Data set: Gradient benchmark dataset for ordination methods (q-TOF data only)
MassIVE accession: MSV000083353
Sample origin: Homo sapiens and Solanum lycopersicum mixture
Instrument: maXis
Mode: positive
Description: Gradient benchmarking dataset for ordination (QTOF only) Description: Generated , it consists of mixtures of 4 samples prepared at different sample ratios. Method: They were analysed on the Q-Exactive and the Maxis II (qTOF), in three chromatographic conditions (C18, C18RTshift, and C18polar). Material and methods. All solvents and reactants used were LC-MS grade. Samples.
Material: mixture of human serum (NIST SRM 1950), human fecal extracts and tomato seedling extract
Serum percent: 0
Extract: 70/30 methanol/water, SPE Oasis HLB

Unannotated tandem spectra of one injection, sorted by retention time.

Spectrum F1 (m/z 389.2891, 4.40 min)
(133.1000 15)
(145.1021 49)
(147.1169 100)
(157.1006 17)
(159.1168 19)
(171.1159 21)
(173.1332 13)
(187.1481 14)
(197.1344 20)
(199.1480 45)
(211.1493 19)
(213.1638 40)
(307.2446 32)
(325.2531 97)
(326.2575 22)
(335.2384 23)
(353.2475 31)
(371.2578 15)

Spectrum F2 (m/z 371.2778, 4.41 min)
(119.0865 10)
(133.1026 12)
(145.0269 11)
(145.1004 10)
(147.1180 32)
(157.1048 7)
(159.1184 12)
(177.0541 13)
(185.1316 11)
(187.1451 7)
(197.1295 11)
(199.1498 24)
(211.1476 10)
(213.1678 11)
(229.1622 7)
(268.2641 100)
(269.2657 14)
(325.2552 24)

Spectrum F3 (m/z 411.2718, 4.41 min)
(95.0872 81)
(105.0697 29)
(121.0692 34)
(128.0591 31)
(145.0988 41)
(147.1159 34)
(167.0940 46)
(171.1173 42)
(173.1365 37)
(183.1157 40)
(197.1332 100)
(201.1678 31)
(253.1923 60)
(254.1960 29)
(263.1617 57)
(269.1806 34)
(350.3023 41)
(395.2971 48)

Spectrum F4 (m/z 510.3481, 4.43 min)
(133.1019 16)
(135.1169 22)
(147.1156 24)
(161.1337 26)
(165.0915 24)
(175.1482 17)
(187.1489 18)
(201.1640 55)
(215.1798 44)
(218.0816 31)
(236.0935 100)
(243.1747 18)
(243.2107 17)
(290.1402 16)
(321.2605 25)
(339.2684 61)
(492.3119 87)
(493.3165 32)

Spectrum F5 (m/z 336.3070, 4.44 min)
(113.9613 22)
(119.0889 10)
(121.0990 20)
(131.0092 11)
(131.0844 14)
(135.1083 14)
(136.1122 14)
(150.1268 19)
(151.1500 13)
(159.1233 10)
(166.1242 11)
(196.1642 10)
(203.0325 15)
(236.2388 16)
(260.2265 11)
(276.2677 10)
(278.2478 100)
(279.2495 14)

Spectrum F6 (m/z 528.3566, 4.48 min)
(147.1150 30)
(149.1328 29)
(161.1331 34)
(177.1279 25)
(189.1663 24)
(201.1639 27)
(211.1488 32)
(215.1806 42)
(218.0807 24)
(225.1646 27)
(229.1600 35)
(229.1958 21)
(236.0921 81)
(321.2570 39)
(339.2688 81)
(340.2695 22)
(492.3125 100)
(493.3169 33)

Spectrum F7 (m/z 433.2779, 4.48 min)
(107.0867 15)
(109.1020 18)
(119.0870 79)
(135.0765 52)
(145.1009 27)
(147.1150 22)
(161.1305 67)
(187.1505 16)
(213.1648 19)
(253.1915 14)
(289.2152 39)
(293.1404 16)
(331.2258 100)
(332.2306 26)
(333.2436 20)
(355.2250 15)
(373.2409 16)
(374.2382 14)

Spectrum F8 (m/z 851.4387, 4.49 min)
(271.1167 4)
(280.2619 9)
(285.2437 8)
(286.2439 4)
(365.2106 5)
(379.2896 4)
(426.2535 5)
(433.2606 31)
(434.2603 18)
(435.2690 25)
(437.1359 5)
(437.1931 100)
(437.2892 50)
(438.1959 26)
(438.2956 6)
(439.3026 53)
(440.3052 6)
(622.0184 4)

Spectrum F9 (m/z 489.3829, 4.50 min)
(119.0850 16)
(131.0842 13)
(133.0991 18)
(135.1153 16)
(147.1167 70)
(159.1152 14)
(161.1339 14)
(175.1490 16)
(177.1639 24)
(187.1495 51)
(188.1530 16)
(189.1646 30)
(196.0609 24)
(201.1654 100)
(202.1664 22)
(205.1593 85)
(219.1745 19)
(407.3316 14)

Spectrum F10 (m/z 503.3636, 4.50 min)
(145.1010 10)
(149.1337 16)
(161.1328 10)
(163.1465 19)
(173.1324 28)
(175.1535 12)
(187.1488 21)
(189.1315 13)
(189.1643 27)
(191.1440 21)
(201.1655 11)
(203.1784 100)
(393.3226 13)
(411.3236 14)
(421.3072 12)
(439.3210 29)
(457.3350 10)
(501.3561 23)

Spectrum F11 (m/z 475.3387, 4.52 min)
(107.0832 5)
(121.0378 14)
(121.1037 9)
(123.0533 5)
(139.0510 100)
(149.0979 8)
(149.1335 6)
(163.1499 5)
(165.0886 7)
(171.1088 5)
(175.1465 5)
(177.1644 8)
(179.0544 6)
(189.1630 5)
(196.0610 13)
(215.1825 7)
(415.2950 12)
(430.3482 5)

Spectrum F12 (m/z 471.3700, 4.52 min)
(104.1054 17)
(145.1019 24)
(147.1187 16)
(163.1478 15)
(173.1331 24)
(175.1483 21)
(177.1623 22)
(184.0734 100)
(185.0771 14)
(187.1482 25)
(189.1627 26)
(191.1793 13)
(196.0616 32)
(201.1627 46)
(203.1798 17)
(205.1615 36)
(308.2606 24)
(309.2664 15)

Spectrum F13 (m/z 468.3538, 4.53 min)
(86.0943 2)
(95.0884 2)
(104.1069 13)
(124.9981 3)
(177.0880 3)
(184.0738 100)
(185.0777 8)
(201.1652 5)
(258.1055 2)
(262.2531 4)
(285.2465 5)
(308.2578 11)
(450.3055 3)

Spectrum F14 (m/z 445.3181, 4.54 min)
(109.0644 20)
(121.0647 18)
(165.1269 27)
(173.0960 24)
(181.1229 22)
(183.1171 18)
(197.1321 16)
(227.1448 30)
(245.1549 19)
(265.1592 26)
(283.1692 23)
(301.1815 27)
(311.2013 17)
(331.2284 31)
(391.2646 23)
(409.2753 56)
(427.2849 100)
(428.2883 24)

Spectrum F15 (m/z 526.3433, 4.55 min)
(145.1008 30)
(147.1168 8)
(149.1323 11)
(159.1189 6)
(161.1323 6)
(199.1489 11)
(201.1629 13)
(213.1632 9)
(215.1799 10)
(227.1799 7)
(245.1546 7)
(309.2585 100)
(310.2618 25)
(319.2425 9)
(337.2536 22)
(355.2642 45)
(356.2687 9)
(373.2753 7)

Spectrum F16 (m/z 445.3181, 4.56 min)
(109.0644 17)
(121.0645 16)
(165.1278 22)
(173.0962 28)
(181.1227 20)
(183.1177 16)
(185.1320 16)
(227.1441 28)
(245.1539 19)
(265.1598 25)
(283.1702 19)
(301.1801 23)
(311.2004 18)
(331.2273 28)
(391.2633 20)
(409.2739 53)
(427.2846 100)
(428.2879 28)

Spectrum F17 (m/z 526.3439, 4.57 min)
(145.1010 35)
(147.1169 7)
(149.1327 15)
(161.1342 6)
(185.1313 6)
(199.1491 14)
(201.1645 11)
(213.1648 8)
(215.1799 12)
(227.1800 7)
(245.1556 7)
(309.2582 100)
(310.2614 22)
(319.2429 8)
(337.2534 19)
(355.2638 37)
(356.2672 10)
(373.2746 6)

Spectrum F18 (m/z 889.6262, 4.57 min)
(295.2069 5)
(313.2181 5)
(331.2283 26)
(332.2307 4)
(409.2756 5)
(427.2853 18)
(428.2881 6)
(445.2955 100)
(446.2987 27)
(447.3024 5)

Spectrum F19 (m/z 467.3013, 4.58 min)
(104.1066 17)
(124.9914 15)
(135.0788 5)
(135.1166 7)
(145.1049 6)
(151.0747 15)
(163.1546 5)
(165.0880 8)
(175.1488 6)
(184.0731 100)
(185.0768 5)
(191.1033 9)
(196.0670 5)
(213.1633 5)
(331.2289 5)
(350.3079 11)
(351.3148 7)
(448.3106 6)

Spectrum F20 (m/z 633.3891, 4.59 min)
(85.0267 45)
(107.0837 36)
(122.0297 30)
(130.0838 86)
(131.0877 29)
(133.0967 31)
(144.1028 100)
(148.0990 30)
(155.0853 28)
(164.0396 44)
(165.0907 31)
(169.1009 29)
(185.1350 30)
(274.1092 57)
(411.2541 58)
(472.3450 48)
(504.3135 34)
(577.3808 34)

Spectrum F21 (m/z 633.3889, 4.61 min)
(85.0270 78)
(119.0851 43)
(122.0272 60)
(130.0856 90)
(131.0860 50)
(144.1021 100)
(145.1013 65)
(157.1043 46)
(164.0310 43)
(171.1188 42)
(173.1334 49)
(183.0661 54)
(274.1093 93)
(275.1385 41)
(411.2531 76)
(456.3123 52)
(504.3046 40)
(576.3672 42)

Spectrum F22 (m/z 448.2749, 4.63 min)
(105.0693 21)
(116.0699 18)
(119.0857 16)
(131.0843 21)
(132.0108 100)
(133.0994 21)
(145.1004 27)
(159.1167 23)
(171.1151 18)
(189.1648 17)
(269.1936 16)
(281.2269 19)
(287.2025 47)
(342.2294 16)
(388.2296 34)
(402.2477 32)
(413.3076 55)
(414.3043 20)

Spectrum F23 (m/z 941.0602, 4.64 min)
(129.1033 17)
(181.1002 4)
(187.0712 4)
(187.1083 100)
(188.1103 15)
(209.0936 8)
(215.1416 4)
(290.1577 3)
(298.1401 10)
(313.2216 3)
(316.1531 4)
(419.1967 4)
(448.2712 3)
(463.2190 4)
(499.2829 8)
(529.3433 3)
(937.6339 7)
(938.6276 4)

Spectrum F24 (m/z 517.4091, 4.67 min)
(104.1064 10)
(125.0005 6)
(141.0673 4)
(178.0960 2)
(184.0736 100)
(185.0760 14)
(258.1123 2)
(264.2650 3)
(347.2311 2)
(449.2553 6)
(459.3323 4)
(485.3686 3)
(487.3202 2)
(487.3735 16)
(488.3810 7)
(497.3292 2)
(500.3209 5)
(515.3685 19)

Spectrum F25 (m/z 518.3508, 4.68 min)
(86.0951 4)
(104.1064 16)
(124.9976 6)
(184.0736 100)
(185.0761 10)
(258.1133 2)
(500.3142 3)
(515.3647 2)

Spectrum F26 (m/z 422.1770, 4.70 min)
(201.0838 6)
(242.1106 9)
(256.1249 8)
(257.1340 6)
(270.1410 100)
(271.1446 20)
(272.1508 2)
(282.1422 4)
(284.1564 25)
(285.1620 5)
(328.1473 2)
(342.1635 12)
(343.1693 4)
(344.1800 13)
(345.1770 2)

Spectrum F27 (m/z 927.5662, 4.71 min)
(129.1021 14)
(171.1149 14)
(187.1093 89)
(203.1404 13)
(211.1455 27)
(274.0903 19)
(343.1486 21)
(371.1414 100)
(372.1406 23)
(435.2708 15)
(456.2323 31)
(484.2236 70)
(485.2252 21)
(583.2924 57)
(584.3013 19)
(612.3615 13)
(723.3425 13)
(812.3955 17)

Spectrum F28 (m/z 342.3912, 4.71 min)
(105.0329 24)
(115.0271 16)
(137.0645 12)
(167.0966 12)
(184.2036 68)
(186.2224 100)
(200.1977 14)
(202.2191 90)
(203.2175 15)
(205.0857 14)
(231.0993 14)
(240.2292 17)
(247.0960 13)
(281.2955 13)
(326.3405 12)

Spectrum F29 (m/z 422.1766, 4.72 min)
(201.0838 4)
(242.1098 6)
(243.1145 2)
(255.1187 3)
(256.1270 9)
(257.1316 3)
(270.1415 100)
(271.1448 17)
(282.1422 4)
(284.1565 27)
(285.1589 5)
(300.1168 3)
(328.1456 3)
(342.1634 10)
(343.1683 3)
(344.1771 11)
(345.1801 3)

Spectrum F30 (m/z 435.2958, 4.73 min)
(91.0565 17)
(123.1157 19)
(147.0428 28)
(159.1162 15)
(197.1346 17)
(213.1591 17)
(245.1351 17)
(318.2872 21)
(321.1755 20)
(331.2256 16)
(333.2385 22)
(335.1787 17)
(357.2457 18)
(375.2006 16)
(375.2512 100)
(376.2511 37)
(377.2719 18)
(433.2543 32)

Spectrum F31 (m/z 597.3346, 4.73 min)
(95.0833 5)
(98.9839 6)
(107.0831 4)
(109.1008 3)
(123.1171 3)
(135.1145 3)
(155.0116 15)
(161.1367 3)
(173.0199 5)
(245.2279 2)
(261.0384 7)
(263.2373 6)
(317.0682 2)
(335.0716 3)
(337.2749 100)
(338.2769 21)
(595.3374 2)

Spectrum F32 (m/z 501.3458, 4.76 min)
(118.0766 48)
(121.0716 43)
(131.0865 48)
(133.0977 45)
(147.1183 77)
(153.0953 43)
(168.0505 46)
(173.1317 43)
(189.1268 59)
(227.1824 43)
(247.1692 47)
(337.2743 72)
(349.2491 48)
(443.3251 52)
(453.3284 46)
(459.3547 41)
(498.3288 47)
(499.3467 100)

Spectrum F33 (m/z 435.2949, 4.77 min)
(95.0852 6)
(145.1010 6)
(149.1352 7)
(189.1623 6)
(213.1686 6)
(235.1286 8)
(295.1520 44)
(296.1523 9)
(309.1662 12)
(321.1632 7)
(333.2410 100)
(334.2454 17)
(357.2402 39)
(358.2419 8)
(375.2474 45)
(376.2495 9)
(377.2687 9)
(433.2515 8)

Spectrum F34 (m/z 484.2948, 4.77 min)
(98.9821 17)
(149.0963 24)
(149.1313 8)
(151.0677 7)
(155.0108 33)
(173.0260 12)
(189.1252 7)
(190.1274 10)
(205.1553 8)
(210.1084 7)
(225.2254 9)
(243.2291 9)
(269.1165 6)
(278.2824 9)
(299.2587 100)
(300.2592 31)
(312.2559 11)
(381.3275 8)

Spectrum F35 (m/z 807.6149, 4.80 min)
(357.2794 7)
(358.2838 3)
(415.2822 100)
(416.2852 28)
(417.2882 4)
(433.2919 12)
(434.2971 4)

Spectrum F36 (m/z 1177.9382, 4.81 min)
(339.2690 6)
(357.2790 100)
(358.2823 25)
(359.2867 3)
(375.2893 17)
(376.2925 4)
(767.5789 2)
(785.5886 11)
(786.5932 6)

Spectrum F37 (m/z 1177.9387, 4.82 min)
(339.2693 6)
(357.2798 100)
(358.2834 24)
(359.2861 3)
(375.2906 16)
(376.2938 4)
(785.5917 9)
(786.5956 4)

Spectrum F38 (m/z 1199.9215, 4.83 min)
(415.2825 100)
(416.2859 26)
(417.2895 3)
(433.2932 12)
(434.2975 4)
(807.5732 11)
(808.5757 5)

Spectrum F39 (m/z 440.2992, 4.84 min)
(95.0858 6)
(98.9835 34)
(107.0854 6)
(121.1013 4)
(135.1163 6)
(147.1160 12)
(149.1302 7)
(155.0102 63)
(173.0236 9)
(179.0709 5)
(201.1638 4)
(215.1822 4)
(216.0635 4)
(229.0483 5)
(229.1924 5)
(268.2639 16)
(299.2581 100)
(300.2596 19)

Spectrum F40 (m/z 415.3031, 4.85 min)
(107.0851 12)
(133.1010 21)
(137.0557 13)
(145.1003 11)
(147.1169 18)
(151.1142 10)
(161.1339 20)
(171.1168 12)
(173.1365 16)
(175.1481 13)
(201.1633 13)
(203.1808 9)
(255.2117 22)
(273.2205 18)
(337.2530 12)
(355.2634 22)
(357.2784 23)
(413.2669 100)

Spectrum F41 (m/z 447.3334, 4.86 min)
(133.1010 29)
(145.1021 23)
(147.1164 16)
(159.1175 24)
(171.1163 16)
(173.1319 36)
(185.1326 18)
(187.1480 44)
(199.1475 13)
(279.2120 25)
(297.2214 44)
(315.2319 100)
(316.2368 22)
(333.2411 19)
(411.2900 65)
(412.2945 20)
(429.3000 70)
(430.3059 24)

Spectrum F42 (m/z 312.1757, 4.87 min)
(103.0521 6)
(112.0749 4)
(115.0524 3)
(131.0488 14)
(135.0411 2)
(138.0906 8)
(141.0694 83)
(142.0717 10)
(159.0428 2)
(161.0599 2)
(169.0644 100)
(170.0686 14)
(187.0762 2)
(197.0596 32)
(198.0646 2)
(199.0747 23)
(227.0714 36)
(228.0735 5)

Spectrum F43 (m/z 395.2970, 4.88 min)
(85.0276 62)
(95.0870 37)
(99.0436 33)
(109.1007 47)
(121.1049 100)
(129.0722 39)
(144.0995 38)
(145.1020 35)
(171.1171 37)
(177.0839 36)
(179.1438 31)
(235.1666 36)
(267.1541 63)
(294.2831 34)
(335.2302 36)
(373.2256 63)
(391.2297 38)
(393.2615 47)

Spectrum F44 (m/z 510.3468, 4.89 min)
(133.1001 28)
(135.1150 31)
(137.1071 41)
(145.1008 28)
(147.1167 29)
(161.1335 24)
(175.1483 38)
(177.1281 45)
(201.1634 100)
(215.1788 43)
(218.0811 36)
(229.1612 24)
(236.0922 90)
(290.1354 27)
(321.2590 24)
(339.2695 58)
(469.2901 40)
(492.3090 57)

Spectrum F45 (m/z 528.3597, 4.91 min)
(121.1005 23)
(135.1148 26)
(145.1008 22)
(147.1174 39)
(149.1322 30)
(159.1169 33)
(161.1326 25)
(175.1490 46)
(177.1295 36)
(189.1266 23)
(201.1635 67)
(215.1796 52)
(218.0802 25)
(236.0929 100)
(290.1375 35)
(339.2688 61)
(492.3115 78)
(493.3126 26)

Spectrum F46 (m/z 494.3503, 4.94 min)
(86.0966 2)
(95.0831 3)
(104.1068 12)
(121.0975 2)
(125.0014 5)
(141.0679 11)
(149.0986 2)
(165.0930 5)
(176.9996 4)
(179.0663 3)
(184.0734 100)
(185.0775 5)
(195.0029 5)
(290.2841 8)
(299.2620 3)
(311.2576 4)
(336.2946 9)
(477.3144 2)

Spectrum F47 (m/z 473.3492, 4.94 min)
(107.0858 19)
(134.0625 10)
(145.0858 11)
(147.0731 9)
(149.0916 14)
(155.0065 20)
(159.1166 11)
(161.1300 14)
(165.0920 27)
(173.1331 11)
(175.1453 15)
(178.0522 33)
(179.0535 11)
(189.1624 9)
(196.0601 100)
(213.1658 10)
(299.2594 63)
(471.3064 22)

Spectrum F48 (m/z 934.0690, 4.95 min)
(129.1013 16)
(171.1144 19)
(183.1501 13)
(187.1077 100)
(209.0921 12)
(260.1640 11)
(274.0855 17)
(324.2267 15)
(343.1470 25)
(371.1374 69)
(435.2717 12)
(456.2248 32)
(473.3236 12)
(484.2256 89)
(485.2250 27)
(597.3076 50)
(598.3068 16)
(737.3802 14)

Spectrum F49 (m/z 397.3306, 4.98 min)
(105.0692 46)
(107.0854 88)
(119.0848 100)
(131.0837 49)
(133.0988 88)
(145.0996 80)
(147.1166 59)
(159.1162 83)
(161.1312 63)
(173.1342 61)
(185.1329 55)
(199.1480 82)
(213.1669 83)
(227.1811 56)
(255.2108 58)
(289.2154 54)
(303.2300 46)
(395.2791 45)

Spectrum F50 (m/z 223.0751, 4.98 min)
(151.0275 17)
(169.0357 27)
(180.9860 17)
(190.9984 91)
(192.0012 17)
(192.9988 24)
(193.0596 22)
(197.0246 24)
(207.0324 77)
(208.0378 21)
(209.0110 100)
(212.9700 17)
(214.9836 16)

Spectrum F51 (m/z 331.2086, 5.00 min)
(149.0590 9)
(173.0604 26)
(191.1070 27)
(197.0960 26)
(201.0919 8)
(203.1079 11)
(205.1217 14)
(211.1117 8)
(215.1071 100)
(216.1085 16)
(217.1221 15)
(225.1271 29)
(229.1228 21)
(243.1384 27)
(244.1428 7)
(267.1753 39)
(285.1858 51)
(286.1879 9)

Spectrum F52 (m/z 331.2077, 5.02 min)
(149.0606 7)
(173.0603 21)
(183.0809 8)
(187.0760 8)
(191.1069 28)
(197.0965 25)
(203.1073 13)
(205.1228 11)
(211.1108 7)
(215.1071 100)
(216.1109 16)
(217.1217 11)
(225.1283 32)
(229.1227 17)
(243.1385 24)
(267.1753 35)
(285.1850 46)
(286.1889 11)

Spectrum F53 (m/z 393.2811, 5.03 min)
(215.1064 12)
(225.1284 5)
(226.1310 3)
(243.1420 6)
(247.0311 3)
(267.1739 10)
(278.1264 3)
(285.1872 19)
(286.1860 3)
(307.1685 42)
(308.1734 5)
(309.0995 3)
(309.1827 3)
(331.1872 4)
(353.1744 100)
(354.1794 18)
(371.1826 11)
(372.1886 3)

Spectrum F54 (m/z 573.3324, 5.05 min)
(98.9832 3)
(155.0106 14)
(173.0221 4)
(239.2383 4)
(261.0397 4)
(313.2737 100)
(314.2773 22)
(315.2799 3)
(335.0763 2)

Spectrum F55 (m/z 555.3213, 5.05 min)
(98.9842 21)
(109.1027 4)
(123.1133 2)
(155.0096 100)
(156.0138 3)
(221.2290 3)
(239.2386 17)
(240.2407 3)
(243.0278 4)
(257.2505 2)
(313.2738 35)
(314.2809 6)
(317.0629 5)
(537.2861 2)

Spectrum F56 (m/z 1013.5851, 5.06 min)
(184.0719 6)
(307.1621 2)
(308.1690 2)
(313.2782 10)
(314.2794 4)
(353.1242 4)
(353.1730 100)
(354.1769 22)
(371.1820 11)
(372.1913 3)
(556.2996 5)
(595.2864 4)

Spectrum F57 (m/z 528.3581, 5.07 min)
(135.1170 9)
(147.1174 10)
(149.1326 10)
(161.1326 13)
(177.1281 9)
(201.1643 15)
(211.1494 11)
(215.1800 23)
(218.0814 11)
(229.1589 15)
(229.1960 10)
(236.0924 37)
(243.1755 9)
(321.2585 25)
(339.2688 50)
(340.2727 15)
(492.3111 100)
(493.3143 34)

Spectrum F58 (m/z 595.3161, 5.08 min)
(162.1136 11)
(176.9916 24)
(195.0032 19)
(203.0529 15)
(239.2360 9)
(265.0097 67)
(266.0241 7)
(282.2787 9)
(283.0205 90)
(313.2204 10)
(313.2738 100)
(314.2813 27)
(357.0479 9)
(415.2252 61)
(416.2196 12)
(433.2288 24)
(434.2366 8)
(593.3688 7)

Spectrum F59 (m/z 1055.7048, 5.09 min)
(321.2572 2)
(339.2696 8)
(340.2722 2)
(492.3114 100)
(493.3149 32)
(494.3185 5)
(510.3214 32)
(511.3251 10)
(528.3321 26)
(529.3365 8)

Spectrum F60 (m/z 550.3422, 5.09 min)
(135.1154 3)
(154.0495 3)
(177.1256 3)
(201.1642 3)
(203.1446 5)
(229.1595 4)
(236.0970 3)
(339.2655 6)
(492.3162 14)
(493.3086 8)
(504.2830 6)
(514.2933 6)
(522.2904 4)
(530.2571 5)
(532.3041 100)
(533.3068 32)
(534.3163 6)
(548.2691 18)

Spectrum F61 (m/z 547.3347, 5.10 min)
(161.1332 9)
(185.1368 7)
(187.1500 7)
(201.1636 8)
(215.1770 14)
(229.1606 14)
(236.0918 11)
(297.2566 8)
(321.2594 8)
(339.2659 24)
(340.2778 8)
(492.3121 48)
(493.3163 18)
(504.2800 8)
(514.2980 10)
(530.2544 11)
(532.3047 100)
(533.3013 7)

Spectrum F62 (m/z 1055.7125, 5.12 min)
(321.2605 2)
(339.2698 8)
(340.2689 3)
(492.3126 100)
(493.3160 27)
(494.3191 5)
(508.3075 4)
(510.3235 29)
(511.3231 8)
(512.3288 3)
(526.3201 3)
(528.3320 18)
(529.3359 7)

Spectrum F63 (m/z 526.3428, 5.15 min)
(135.1159 22)
(136.0368 23)
(147.1161 23)
(154.0483 21)
(161.1324 26)
(165.0911 64)
(201.1611 19)
(211.1474 25)
(215.1826 22)
(218.0832 20)
(229.1608 25)
(236.0926 65)
(321.2575 35)
(337.2531 48)
(339.2670 60)
(490.2938 20)
(492.3133 100)
(493.3109 27)

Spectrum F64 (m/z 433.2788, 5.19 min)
(123.1127 13)
(130.0844 12)
(133.0981 16)
(136.0335 13)
(145.1029 12)
(147.1162 13)
(149.1359 14)
(159.1165 12)
(175.1464 20)
(273.2207 15)
(329.2103 56)
(330.2123 14)
(331.2248 48)
(355.2271 28)
(373.2349 39)
(375.2450 16)
(416.2872 12)
(431.2407 100)

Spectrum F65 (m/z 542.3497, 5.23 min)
(86.0966 2)
(104.1068 22)
(105.1070 3)
(146.9813 26)
(147.9841 2)
(184.0723 4)
(240.1066 3)
(337.2081 3)
(337.2739 17)
(439.2206 3)
(473.1946 2)
(483.2489 100)
(484.2520 26)
(485.2575 4)
(503.3344 2)

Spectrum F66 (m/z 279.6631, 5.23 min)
(104.1065 36)
(107.0851 6)
(112.9920 11)
(125.0009 18)
(130.9994 7)
(136.9315 21)
(149.0152 20)
(154.9405 7)
(162.9482 8)
(163.0166 8)
(172.9517 15)
(180.9610 7)
(184.0742 100)
(190.9641 51)
(192.9585 9)
(198.9698 21)
(216.9807 43)
(228.9825 13)

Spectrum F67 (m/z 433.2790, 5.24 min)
(102.0759 34)
(107.0870 34)
(119.0833 36)
(151.0761 50)
(161.1281 45)
(180.1033 37)
(184.0763 73)
(271.2492 35)
(274.2238 33)
(287.1767 37)
(331.2204 100)
(337.2050 46)
(355.2281 51)
(367.3200 36)
(373.2322 76)
(375.1601 36)
(399.3358 46)
(431.2294 47)

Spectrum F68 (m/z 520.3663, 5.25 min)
(86.0957 2)
(104.1063 16)
(124.9994 6)
(184.0734 100)
(185.0765 5)
(258.1101 2)
(337.2740 2)
(502.3305 3)

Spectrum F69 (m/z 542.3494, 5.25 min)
(104.1067 28)
(146.9820 19)
(184.0736 3)
(337.2078 2)
(337.2746 15)
(338.2768 3)
(439.2227 2)
(483.2489 100)
(484.2519 26)
(485.2555 4)
(502.3278 2)

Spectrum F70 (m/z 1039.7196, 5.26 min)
(104.1069 14)
(184.0737 27)
(502.3271 6)
(520.3393 100)
(521.3436 27)
(522.3464 4)
(542.3233 4)

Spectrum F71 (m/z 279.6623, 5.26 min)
(95.0868 9)
(104.1057 51)
(112.9913 28)
(124.9983 27)
(136.9322 24)
(149.0115 25)
(154.9435 26)
(162.9482 16)
(163.0182 9)
(172.9516 36)
(180.9566 11)
(184.0737 100)
(185.0764 11)
(190.9647 61)
(198.9689 32)
(216.9793 79)
(228.9803 27)
(246.9914 14)

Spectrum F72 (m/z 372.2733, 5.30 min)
(85.0282 10)
(103.0545 11)
(107.0487 21)
(117.0687 8)
(119.0841 9)
(123.0442 100)
(131.0491 50)
(132.0516 7)
(133.0647 8)
(137.0239 23)
(145.0670 13)
(149.0590 43)
(159.0795 8)
(163.0745 13)
(175.0713 9)
(183.0800 7)
(189.0917 10)
(299.1620 7)

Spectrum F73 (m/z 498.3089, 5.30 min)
(95.0831 3)
(98.9814 4)
(137.0572 3)
(144.0796 22)
(145.0827 3)
(155.0102 17)
(165.0937 4)
(173.0196 14)
(196.1057 4)
(239.2376 6)
(242.1149 3)
(313.2750 100)
(314.2751 29)
(325.2743 3)
(326.2672 17)
(327.2634 3)
(379.3116 6)
(393.2467 3)

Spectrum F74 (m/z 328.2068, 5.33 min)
(85.0248 2)
(96.0420 2)
(103.0515 31)
(112.0744 3)
(128.0651 3)
(129.0717 3)
(131.0482 100)
(132.0544 14)
(152.1047 3)
(157.0667 3)
(161.0593 15)
(162.0675 3)
(169.0659 2)
(186.0645 2)
(187.0724 6)
(197.0927 2)
(199.0791 2)
(199.1139 3)
